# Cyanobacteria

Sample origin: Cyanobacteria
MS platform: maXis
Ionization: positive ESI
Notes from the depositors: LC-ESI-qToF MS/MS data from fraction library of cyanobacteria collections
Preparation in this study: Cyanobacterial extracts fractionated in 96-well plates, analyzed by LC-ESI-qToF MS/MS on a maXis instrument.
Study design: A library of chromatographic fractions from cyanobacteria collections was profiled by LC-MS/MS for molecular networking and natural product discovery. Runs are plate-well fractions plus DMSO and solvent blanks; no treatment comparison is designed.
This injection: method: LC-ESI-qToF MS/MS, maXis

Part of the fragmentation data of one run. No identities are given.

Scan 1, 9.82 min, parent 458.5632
[108.047,6]
[132.046,18]
[133.035,4]
[150.056,5]
[174.056,8]
[192.067,13]
[193.068,4]
[356.298,50]
[357.302,19]
[358.294,6]
[375.310,6]
[393.211,4]
[398.308,100]
[399.312,26]
[400.306,11]
[416.319,57]
[417.322,21]
[418.319,10]

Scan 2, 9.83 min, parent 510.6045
[188.099,45]
[209.109,40]
[232.129,50]
[359.276,39]
[373.707,38]
[375.209,40]
[402.787,38]
[426.198,39]
[465.245,37]
[467.268,38]
[473.116,40]
[485.340,39]
[490.552,41]
[499.369,48]
[507.331,79]
[507.570,37]
[508.445,47]
[508.573,100]

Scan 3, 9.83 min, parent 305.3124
[182.108,100]
[194.974,78]
[232.083,82]
[238.907,91]
[262.206,70]
[274.137,85]
[275.133,67]
[303.199,69]
[305.309,67]

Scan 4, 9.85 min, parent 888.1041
[137.121,3]
[223.130,3]
[226.951,4]
[279.193,4]
[280.202,3]
[285.230,3]
[420.289,11]
[421.297,5]
[430.328,39]
[431.330,25]
[432.336,4]
[433.360,4]
[471.259,4]
[480.312,100]
[481.313,30]
[482.311,11]
[483.302,3]
[805.328,3]

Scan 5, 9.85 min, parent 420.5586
[158.963,22]
[229.035,24]
[269.084,25]
[282.876,23]
[293.225,23]
[297.108,37]
[314.125,26]
[322.153,22]
[331.095,29]
[338.342,50]
[353.843,25]
[361.106,26]
[392.188,23]
[400.239,23]
[403.106,100]
[416.693,23]
[418.272,22]
[418.323,26]

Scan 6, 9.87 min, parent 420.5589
[137.095,78]
[142.969,53]
[149.059,68]
[167.062,68]
[215.147,56]
[221.216,49]
[243.135,54]
[253.155,57]
[287.143,65]
[287.173,54]
[288.993,60]
[293.251,61]
[351.242,49]
[359.295,78]
[360.419,51]
[393.245,49]
[401.443,100]
[403.210,64]

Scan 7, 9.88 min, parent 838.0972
[227.009,20]
[258.141,4]
[345.311,4]
[379.733,5]
[417.244,5]
[429.857,5]
[430.282,4]
[430.436,100]
[431.021,4]
[431.439,20]
[432.441,8]
[451.373,4]
[471.385,26]
[504.372,5]
[541.326,5]
[568.050,4]
[767.953,4]
[795.565,4]

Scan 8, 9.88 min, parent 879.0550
[172.162,1]
[221.112,2]
[227.007,1]
[237.201,1]
[395.374,2]
[430.440,9]
[431.437,2]
[470.415,1]
[471.157,2]
[471.226,2]
[471.383,100]
[472.387,27]
[473.222,2]
[473.386,13]
[474.383,2]
[475.467,1]
[512.416,2]
[876.731,2]

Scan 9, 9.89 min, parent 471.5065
[266.093,1]
[471.505,100]

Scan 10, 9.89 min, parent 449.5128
[140.085,7]
[154.108,2]
[155.112,2]
[168.131,6]
[169.135,2]
[182.154,5]
[196.177,4]
[210.201,4]
[224.222,2]
[225.226,2]
[238.245,5]
[252.267,4]
[266.290,2]
[280.314,3]
[304.364,4]
[322.383,19]
[323.386,3]
[449.510,100]

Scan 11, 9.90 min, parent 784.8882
[227.065,4]
[333.352,1]
[339.338,14]
[340.343,2]
[341.339,1]
[348.430,4]
[349.427,2]
[459.454,13]
[460.458,3]
[471.502,3]
[472.506,2]
[477.477,2]
[597.663,5]
[598.676,2]
[767.910,1]
[781.915,2]
[782.930,3]
[784.882,100]

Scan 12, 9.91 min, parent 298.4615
[131.014,84]
[159.048,97]
[173.218,78]
[184.980,62]
[221.239,71]
[229.150,72]
[230.227,60]
[234.023,88]
[258.289,100]
[283.323,76]
[293.226,91]

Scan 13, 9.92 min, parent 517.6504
[135.036,37]
[207.161,52]
[209.127,41]
[240.946,38]
[243.116,38]
[244.007,46]
[275.254,38]
[310.088,55]
[312.120,39]
[381.030,42]
[417.338,100]
[433.346,38]
[451.502,36]
[452.428,58]
[466.426,35]
[474.428,38]
[475.213,37]
[514.520,53]

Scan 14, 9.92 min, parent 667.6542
[317.149,25]
[422.352,24]
[465.343,51]
[466.344,27]
[503.373,61]
[521.417,40]
[522.413,27]
[537.378,30]
[549.421,76]
[550.422,29]
[566.431,100]
[567.432,50]
[575.412,26]
[576.419,39]
[593.431,32]
[594.424,34]
[665.624,23]
[667.653,28]

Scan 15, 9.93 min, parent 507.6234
[105.094,34]
[196.136,41]
[201.009,43]
[210.170,37]
[217.142,39]
[227.010,40]
[240.023,38]
[258.317,55]
[315.879,34]
[333.293,48]
[352.302,45]
[374.978,36]
[377.190,40]
[437.346,72]
[471.383,100]
[472.382,41]
[498.303,37]
[505.433,87]

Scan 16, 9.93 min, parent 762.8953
[154.119,36]
[160.169,37]
[179.153,37]
[237.195,48]
[262.153,37]
[280.329,58]
[290.270,36]
[308.334,39]
[429.474,36]
[455.842,37]
[457.428,46]
[471.389,43]
[530.496,37]
[575.530,70]
[576.534,50]
[603.534,100]
[730.658,47]
[760.723,35]

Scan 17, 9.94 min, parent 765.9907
[214.183,47]
[226.952,55]
[280.264,48]
[294.942,72]
[317.091,51]
[362.919,42]
[376.227,39]
[430.913,56]
[471.265,88]
[472.266,50]
[486.985,45]
[498.906,100]
[566.898,39]
[603.378,44]
[634.873,52]
[749.529,42]
[763.494,73]
[764.482,53]

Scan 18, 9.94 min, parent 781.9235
[145.099,28]
[158.966,29]
[173.076,29]
[184.901,39]
[226.946,34]
[243.098,28]
[257.117,28]
[269.286,31]
[287.077,30]
[306.895,36]
[331.150,29]
[339.166,65]
[371.169,28]
[430.918,29]
[459.224,100]
[471.271,96]
[499.276,28]
[779.563,31]

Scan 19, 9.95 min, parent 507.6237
[108.091,53]
[138.096,64]
[161.111,56]
[226.957,55]
[232.053,53]
[236.230,63]
[251.155,60]
[256.296,55]
[337.136,55]
[337.279,60]
[363.178,53]
[405.046,55]
[421.221,63]
[473.326,70]
[489.081,64]
[492.374,61]
[492.541,93]
[499.356,100]

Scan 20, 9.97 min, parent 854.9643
[226.952,80]
[230.009,49]
[263.254,59]
[305.070,49]
[339.168,96]
[419.301,50]
[420.891,53]
[432.245,52]
[455.992,49]
[459.223,100]
[460.220,53]
[477.217,48]
[479.197,65]
[489.922,49]
[499.383,50]
[668.408,49]
[713.574,54]
[760.293,52]

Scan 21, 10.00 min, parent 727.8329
[127.072,57]
[159.102,56]
[170.071,73]
[224.210,67]
[226.950,100]
[255.226,56]
[294.993,59]
[311.241,53]
[392.271,80]
[413.082,58]
[447.153,69]
[467.109,55]
[473.257,59]
[476.235,60]
[533.400,52]
[560.352,64]
[659.444,83]
[660.300,52]

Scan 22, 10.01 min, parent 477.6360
[175.105,20]
[196.056,20]
[203.066,28]
[242.284,28]
[242.925,20]
[270.970,18]
[347.340,20]
[357.314,18]
[367.972,25]
[437.343,100]
[438.342,35]
[441.251,22]
[455.354,43]
[456.366,26]
[475.093,41]
[475.285,21]
[475.318,37]
[475.375,19]

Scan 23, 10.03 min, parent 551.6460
[125.020,84]
[128.954,77]
[140.096,92]
[156.075,74]
[185.161,82]
[195.060,77]
[234.201,100]
[250.135,74]
[275.110,72]
[279.189,84]
[295.232,75]
[296.174,90]
[299.311,79]
[309.132,95]
[426.486,82]
[484.333,72]
[537.430,79]
[549.512,72]

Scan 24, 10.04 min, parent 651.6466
[137.140,15]
[223.270,13]
[226.949,15]
[379.919,12]
[421.231,13]
[473.246,14]
[517.389,23]
[549.280,19]
[559.272,100]
[560.276,21]
[561.272,17]
[576.277,13]
[578.299,14]
[587.267,15]
[588.277,13]
[633.306,69]
[634.307,24]
[649.445,20]

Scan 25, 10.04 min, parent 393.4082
[149.024,100]
[156.979,78]
[157.098,75]
[158.962,73]
[159.120,84]
[226.960,80]
[240.967,76]
[288.270,78]
[311.302,80]
[313.130,90]
[313.168,73]
[325.053,92]
[325.207,71]
[349.996,92]
[376.124,86]
[391.293,86]

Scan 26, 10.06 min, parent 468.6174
[172.114,9]
[176.980,11]
[226.958,11]
[265.968,27]
[286.038,11]
[301.174,11]
[325.129,10]
[329.184,15]
[384.220,15]
[388.087,11]
[401.289,10]
[401.938,11]
[403.240,10]
[416.325,15]
[466.313,8]
[466.534,100]
[466.815,26]

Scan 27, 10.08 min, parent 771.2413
[158.966,79]
[218.098,47]
[226.952,93]
[362.923,60]
[411.133,44]
[430.914,82]
[431.184,70]
[462.275,61]
[497.253,43]
[498.903,100]
[499.918,44]
[520.255,40]
[566.887,50]
[635.940,43]
[702.409,54]
[702.861,46]
[767.500,72]
[769.503,46]

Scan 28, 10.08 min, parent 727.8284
[226.952,46]
[231.073,25]
[257.097,38]
[273.104,33]
[283.098,28]
[325.089,31]
[332.993,28]
[339.201,31]
[355.069,26]
[371.117,25]
[392.275,100]
[393.282,43]
[430.928,29]
[466.814,35]
[468.320,27]
[517.400,31]
[657.365,49]
[704.475,27]

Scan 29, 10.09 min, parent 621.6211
[173.079,10]
[226.950,7]
[235.122,7]
[282.308,7]
[460.228,7]
[461.233,10]
[474.239,7]
[492.248,12]
[505.215,8]
[533.252,9]
[561.284,100]
[562.288,33]
[563.290,13]
[593.278,15]
[594.279,10]
[618.437,9]
[619.360,12]
[619.401,12]

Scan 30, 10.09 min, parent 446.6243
[113.099,17]
[114.099,8]
[141.091,100]
[142.097,7]
[153.096,7]
[158.118,29]
[158.964,7]
[170.114,7]
[183.069,9]
[255.272,7]
[307.313,8]
[345.266,9]
[358.817,8]
[375.140,8]
[379.205,7]
[381.300,8]
[430.040,8]
[431.315,7]

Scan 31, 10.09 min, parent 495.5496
[130.098,19]
[158.964,19]
[226.952,100]
[340.359,18]
[362.927,48]
[401.252,21]
[407.136,19]
[414.265,18]
[425.131,22]
[430.333,22]
[453.358,19]
[455.304,25]
[463.282,28]
[467.828,22]
[471.800,32]
[478.401,19]
[488.959,21]
[493.545,19]

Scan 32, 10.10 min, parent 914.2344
[147.997,7]
[165.013,7]
[363.137,6]
[441.289,10]
[446.433,6]
[462.268,7]
[468.382,100]
[469.380,31]
[471.263,7]
[471.342,12]
[495.306,10]
[522.604,39]
[523.601,11]
[643.297,7]
[899.510,6]
[909.664,9]
[910.656,9]
[912.656,6]

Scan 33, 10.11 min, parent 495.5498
[108.083,22]
[134.067,24]
[153.023,24]
[177.059,31]
[201.258,24]
[226.951,100]
[282.315,22]
[362.933,39]
[373.246,22]
[413.282,31]
[429.285,35]
[447.394,44]
[452.478,40]
[453.303,26]
[454.375,34]
[455.303,21]
[458.132,23]
[458.375,21]

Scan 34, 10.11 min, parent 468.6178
[116.054,23]
[128.148,24]
[129.986,24]
[130.007,20]
[155.117,25]
[167.190,24]
[172.111,38]
[219.168,18]
[241.198,19]
[243.118,27]
[265.961,28]
[305.133,18]
[333.948,19]
[365.225,22]
[370.737,23]
[466.259,28]
[466.321,33]
[466.533,100]

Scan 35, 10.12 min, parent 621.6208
[111.860,18]
[150.124,37]
[151.136,20]
[216.927,17]
[258.115,18]
[313.272,20]
[432.226,24]
[460.225,22]
[461.225,37]
[474.228,18]
[487.259,23]
[533.251,23]
[561.283,100]
[562.287,44]
[563.289,19]
[592.266,18]
[618.437,26]
[619.416,18]

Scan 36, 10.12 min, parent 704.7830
[178.089,19]
[186.050,21]
[219.059,23]
[226.952,88]
[227.959,21]
[331.241,18]
[362.926,23]
[384.247,100]
[385.245,40]
[430.908,40]
[456.273,77]
[464.251,72]
[465.253,20]
[492.253,43]
[494.242,24]
[668.446,19]
[669.449,22]
[702.399,18]

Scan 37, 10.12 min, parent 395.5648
[93.073,17]
[105.068,13]
[108.088,12]
[131.117,12]
[133.100,31]
[135.115,12]
[145.101,53]
[159.114,27]
[160.117,23]
[161.134,13]
[179.178,24]
[184.890,13]
[201.167,21]
[247.240,12]
[255.209,18]
[357.153,12]
[393.208,100]
[393.295,53]

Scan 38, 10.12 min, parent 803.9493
[189.017,5]
[239.157,3]
[301.137,18]
[302.143,4]
[302.220,3]
[330.014,3]
[413.266,100]
[414.269,27]
[415.273,7]
[430.913,3]
[463.415,3]
[485.362,3]
[495.302,4]
[669.173,3]
[680.116,3]
[736.612,3]
[800.491,5]
[801.500,4]

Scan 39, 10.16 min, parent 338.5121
[95.088,21]
[97.062,20]
[97.106,26]
[123.117,20]
[125.092,22]
[135.114,22]
[137.127,24]
[149.138,26]
[153.124,21]
[156.140,22]
[191.182,24]
[198.214,20]
[240.232,26]
[282.282,19]
[303.104,20]
[303.303,20]
[321.109,23]
[321.314,100]

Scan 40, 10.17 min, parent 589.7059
[178.128,44]
[181.152,45]
[186.879,39]
[200.957,41]
[239.176,42]
[252.874,34]
[295.076,33]
[309.332,33]
[335.252,35]
[336.261,39]
[452.393,34]
[453.872,35]
[463.277,80]
[525.283,63]
[525.335,68]
[533.297,40]
[554.373,36]
[587.438,100]

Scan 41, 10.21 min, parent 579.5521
[170.973,19]
[214.149,19]
[420.227,28]
[421.238,34]
[432.226,18]
[476.251,21]
[492.232,18]
[503.245,100]
[504.249,30]
[505.216,19]
[507.262,24]
[507.303,22]
[508.267,22]
[535.269,57]
[536.276,22]
[537.274,26]
[551.259,74]
[577.393,21]

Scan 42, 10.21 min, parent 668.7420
[128.950,27]
[133.100,26]
[153.056,28]
[362.929,30]
[395.206,26]
[411.371,30]
[436.279,30]
[474.239,100]
[475.244,50]
[476.234,70]
[502.475,33]
[509.820,33]
[527.210,30]
[534.396,26]
[632.437,28]
[637.383,29]
[665.451,56]
[666.474,86]

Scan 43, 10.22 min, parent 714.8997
[154.082,36]
[211.106,69]
[219.128,23]
[226.953,37]
[243.096,21]
[273.124,21]
[294.940,21]
[326.267,21]
[331.354,22]
[348.247,100]
[357.364,21]
[389.282,51]
[390.855,27]
[466.535,22]
[639.371,33]
[711.463,29]
[712.443,29]
[712.483,32]

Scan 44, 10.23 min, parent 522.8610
[155.181,36]
[205.090,43]
[232.057,29]
[270.313,100]
[271.316,26]
[320.861,24]
[324.100,24]
[367.809,34]
[447.325,26]
[456.839,24]
[478.218,31]
[485.284,24]
[486.100,24]
[509.986,24]
[520.228,25]
[520.464,25]
[520.556,32]
[521.335,31]

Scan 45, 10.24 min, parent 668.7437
[144.078,39]
[158.964,40]
[200.069,63]
[222.189,41]
[226.950,62]
[362.931,41]
[363.923,56]
[437.286,100]
[474.237,100]
[475.240,63]
[476.235,89]
[535.422,41]
[622.633,42]
[643.286,53]
[650.456,43]
[665.442,54]
[665.479,51]
[666.424,54]

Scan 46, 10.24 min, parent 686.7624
[139.109,9]
[173.076,10]
[271.191,9]
[285.207,9]
[364.276,9]
[379.213,10]
[394.238,28]
[395.229,9]
[430.212,100]
[431.216,50]
[432.208,34]
[433.214,16]
[507.160,10]
[548.348,10]
[561.518,8]
[638.858,10]
[683.427,59]
[684.435,36]

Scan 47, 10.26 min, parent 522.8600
[133.086,66]
[184.888,75]
[243.115,62]
[270.317,100]
[314.187,66]
[320.857,86]
[348.153,73]
[388.853,88]
[437.291,88]
[455.772,82]
[468.376,62]
[474.693,79]
[480.349,63]
[481.285,97]
[502.306,67]
[503.332,75]
[519.457,67]
[521.332,86]

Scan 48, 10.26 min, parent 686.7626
[133.086,15]
[172.067,14]
[186.088,15]
[279.181,13]
[286.095,15]
[380.249,14]
[380.276,17]
[394.232,21]
[430.210,100]
[431.216,32]
[432.205,31]
[469.924,16]
[479.373,13]
[485.916,18]
[650.310,14]
[683.434,73]
[683.509,15]
[684.437,25]

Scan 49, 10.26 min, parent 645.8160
[158.962,22]
[197.033,23]
[226.950,100]
[235.134,28]
[271.063,24]
[328.218,23]
[333.202,31]
[357.891,23]
[396.168,29]
[416.220,24]
[417.158,26]
[430.906,28]
[459.318,23]
[509.866,24]
[594.390,28]
[609.935,25]
[613.878,30]
[643.456,41]

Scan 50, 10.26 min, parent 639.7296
[119.083,28]
[163.077,26]
[197.978,26]
[230.928,31]
[255.230,25]
[275.193,25]
[283.263,25]
[311.305,31]
[376.248,27]
[436.958,28]
[498.603,33]
[546.389,27]
[576.573,26]
[576.850,30]
[578.288,41]
[637.298,100]
[637.391,44]
[637.964,26]

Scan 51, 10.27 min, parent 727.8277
[119.096,52]
[182.058,49]
[185.026,60]
[257.087,52]
[280.193,56]
[295.230,55]
[301.174,57]
[303.155,69]
[305.177,75]
[417.146,54]
[430.200,53]
[510.882,58]
[587.715,53]
[692.120,58]
[722.897,62]
[724.410,53]
[725.353,100]
[725.423,85]

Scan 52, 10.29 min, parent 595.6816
[127.037,55]
[155.065,56]
[170.020,77]
[173.071,69]
[253.061,51]
[255.225,49]
[322.251,53]
[331.170,68]
[399.287,56]
[455.318,51]
[460.863,55]
[468.277,49]
[525.275,100]
[525.328,99]
[527.407,71]
[578.486,59]
[593.246,60]
[593.353,55]

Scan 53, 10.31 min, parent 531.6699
[129.985,34]
[158.967,57]
[184.885,61]
[188.100,45]
[226.951,100]
[291.244,38]
[363.172,37]
[379.795,38]
[385.227,39]
[427.272,40]
[443.282,42]
[498.870,44]
[508.968,39]
[525.360,37]
[528.425,40]
[529.216,43]
[529.316,52]
[529.812,42]

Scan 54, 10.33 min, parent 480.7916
[140.061,62]
[212.093,65]
[242.285,83]
[252.280,68]
[256.299,90]
[289.688,80]
[290.145,65]
[300.139,75]
[303.145,65]
[355.198,62]
[360.335,72]
[383.305,67]
[405.065,80]
[405.317,70]
[433.327,65]
[440.368,82]
[441.289,100]
[457.329,77]

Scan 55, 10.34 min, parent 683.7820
[173.083,19]
[226.956,19]
[236.081,20]
[247.099,17]
[264.089,18]
[265.965,23]
[333.205,100]
[334.207,28]
[378.900,20]
[418.965,18]
[523.597,19]
[613.343,22]
[645.472,60]
[647.476,39]
[680.355,20]
[680.505,18]
[681.445,81]
[681.511,35]

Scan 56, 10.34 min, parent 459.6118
[134.869,52]
[180.054,45]
[184.110,63]
[211.046,44]
[224.116,49]
[247.212,68]
[251.090,44]
[265.955,56]
[325.057,57]
[382.320,50]
[393.109,48]
[394.378,49]
[415.194,62]
[435.218,51]
[445.374,74]
[457.301,45]
[457.350,100]
[458.036,64]

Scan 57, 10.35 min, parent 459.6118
[88.046,61]
[133.063,49]
[158.960,72]
[226.952,100]
[279.188,46]
[294.949,58]
[297.144,52]
[320.977,45]
[336.226,60]
[393.297,62]
[394.198,63]
[394.391,48]
[413.355,51]
[415.327,46]
[421.306,65]
[457.238,78]
[457.280,86]
[457.359,72]

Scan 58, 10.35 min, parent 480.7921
[166.091,71]
[184.890,55]
[209.119,81]
[227.125,100]
[237.106,61]
[256.287,59]
[291.094,63]
[320.863,71]
[335.178,64]
[381.293,65]
[411.222,61]
[413.197,59]
[413.298,59]
[438.336,64]
[441.292,73]
[444.191,56]
[465.435,65]
[478.554,59]

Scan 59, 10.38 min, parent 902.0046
[226.952,30]
[492.250,28]
[519.237,19]
[520.242,34]
[521.246,35]
[533.251,44]
[534.262,29]
[548.278,31]
[591.253,16]
[592.264,47]
[593.273,100]
[594.274,41]
[623.286,23]
[626.271,21]
[627.278,50]
[628.281,17]
[634.874,26]
[869.514,24]

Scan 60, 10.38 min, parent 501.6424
[184.887,17]
[193.131,15]
[226.950,100]
[227.953,36]
[228.963,17]
[249.959,13]
[264.917,17]
[294.936,21]
[302.217,16]
[338.091,15]
[375.256,21]
[436.941,13]
[437.237,22]
[459.214,17]
[459.329,15]
[498.303,16]
[498.557,15]
[499.375,24]

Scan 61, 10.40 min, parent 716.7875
[121.065,34]
[226.955,34]
[243.964,34]
[313.278,31]
[362.935,30]
[428.194,57]
[429.206,35]
[430.196,63]
[460.223,100]
[461.161,33]
[462.221,63]
[463.224,50]
[515.900,32]
[522.627,34]
[579.888,31]
[583.899,38]
[612.443,41]
[647.502,54]

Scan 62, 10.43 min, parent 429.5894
[121.102,48]
[133.100,37]
[135.116,46]
[145.102,37]
[157.101,68]
[158.962,42]
[175.116,33]
[176.113,23]
[185.133,30]
[187.145,33]
[226.949,89]
[252.188,43]
[271.204,30]
[311.294,27]
[331.307,25]
[411.361,30]
[412.363,31]
[427.282,100]

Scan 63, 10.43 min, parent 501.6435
[97.104,14]
[158.965,20]
[226.951,100]
[228.961,13]
[276.121,19]
[289.153,13]
[294.939,19]
[300.960,13]
[333.124,13]
[362.926,31]
[433.738,12]
[435.367,14]
[437.231,16]
[468.255,16]
[468.290,14]
[474.389,15]
[499.242,16]
[499.371,15]

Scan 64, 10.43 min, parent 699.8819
[128.103,16]
[158.962,25]
[196.092,85]
[197.102,29]
[226.949,63]
[227.956,24]
[271.076,16]
[326.184,17]
[348.251,100]
[349.250,34]
[362.924,17]
[363.919,27]
[430.915,91]
[498.900,30]
[566.886,17]
[633.469,16]
[696.495,18]
[697.442,36]

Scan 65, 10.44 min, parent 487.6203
[137.103,3]
[172.122,4]
[216.920,6]
[285.100,3]
[286.910,4]
[301.132,5]
[331.184,3]
[419.217,4]
[441.374,4]
[451.350,3]
[470.380,4]
[475.859,4]
[484.076,4]
[484.371,4]
[485.286,11]
[485.360,100]
[485.486,3]
[485.791,6]

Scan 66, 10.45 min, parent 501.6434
[158.963,74]
[210.116,27]
[226.951,100]
[238.110,28]
[249.121,25]
[250.848,26]
[301.184,26]
[319.141,48]
[374.267,28]
[375.114,32]
[375.207,47]
[388.864,25]
[458.960,28]
[475.851,35]
[476.954,25]
[488.332,42]
[489.374,29]
[499.361,36]

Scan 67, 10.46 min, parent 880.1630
[158.961,4]
[200.948,5]
[226.949,5]
[235.162,4]
[265.961,3]
[273.269,3]
[287.136,3]
[315.165,3]
[379.346,4]
[451.353,100]
[451.430,3]
[452.356,35]
[453.360,6]
[455.314,4]
[469.365,18]
[522.596,7]
[815.518,3]
[878.557,6]

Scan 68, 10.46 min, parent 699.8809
[196.094,66]
[200.126,49]
[226.951,50]
[237.113,18]
[343.228,18]
[348.251,100]
[349.255,37]
[362.929,32]
[365.246,21]
[374.267,24]
[430.911,73]
[485.355,18]
[498.899,39]
[527.413,20]
[697.456,30]
[697.508,26]
[697.563,21]
[698.371,18]

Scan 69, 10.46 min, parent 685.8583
[158.969,8]
[182.076,30]
[226.948,18]
[227.089,10]
[334.254,8]
[348.249,86]
[349.253,26]
[376.325,9]
[405.169,9]
[420.243,8]
[446.316,8]
[509.193,9]
[645.480,16]
[646.475,13]
[647.467,9]
[656.306,8]
[683.435,100]
[684.357,8]

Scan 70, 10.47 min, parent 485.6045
[133.088,36]
[158.960,29]
[166.089,33]
[216.919,33]
[226.958,30]
[257.194,39]
[263.079,39]
[305.138,34]
[319.143,45]
[319.301,31]
[337.160,31]
[352.915,30]
[362.938,30]
[442.309,54]
[482.546,100]
[483.263,80]
[483.299,49]
[483.572,57]

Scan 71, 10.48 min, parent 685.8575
[159.078,11]
[174.954,11]
[178.089,14]
[182.078,17]
[226.953,17]
[320.262,11]
[348.251,78]
[348.295,11]
[349.252,23]
[355.088,11]
[375.127,11]
[645.471,16]
[646.470,16]
[657.295,11]
[674.181,11]
[682.443,11]
[683.438,100]
[683.620,12]

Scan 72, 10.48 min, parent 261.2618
[160.922,55]
[205.114,56]
[259.093,49]
[259.117,63]
[259.153,100]

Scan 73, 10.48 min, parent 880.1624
[158.964,8]
[226.952,13]
[403.989,7]
[420.270,6]
[451.355,100]
[452.280,8]
[452.358,29]
[453.362,6]
[469.369,20]
[470.365,11]
[471.110,6]
[485.375,6]
[605.910,7]
[816.513,8]
[863.518,6]
[875.539,7]
[877.566,6]
[878.530,7]

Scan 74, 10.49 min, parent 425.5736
[133.105,88]
[135.086,85]
[145.106,72]
[157.100,77]
[173.127,65]
[175.114,71]
[183.115,62]
[185.129,71]
[199.143,98]
[225.166,67]
[355.210,64]
[375.161,65]
[382.305,65]
[385.271,62]
[400.235,72]
[409.329,62]
[411.361,100]
[423.234,65]
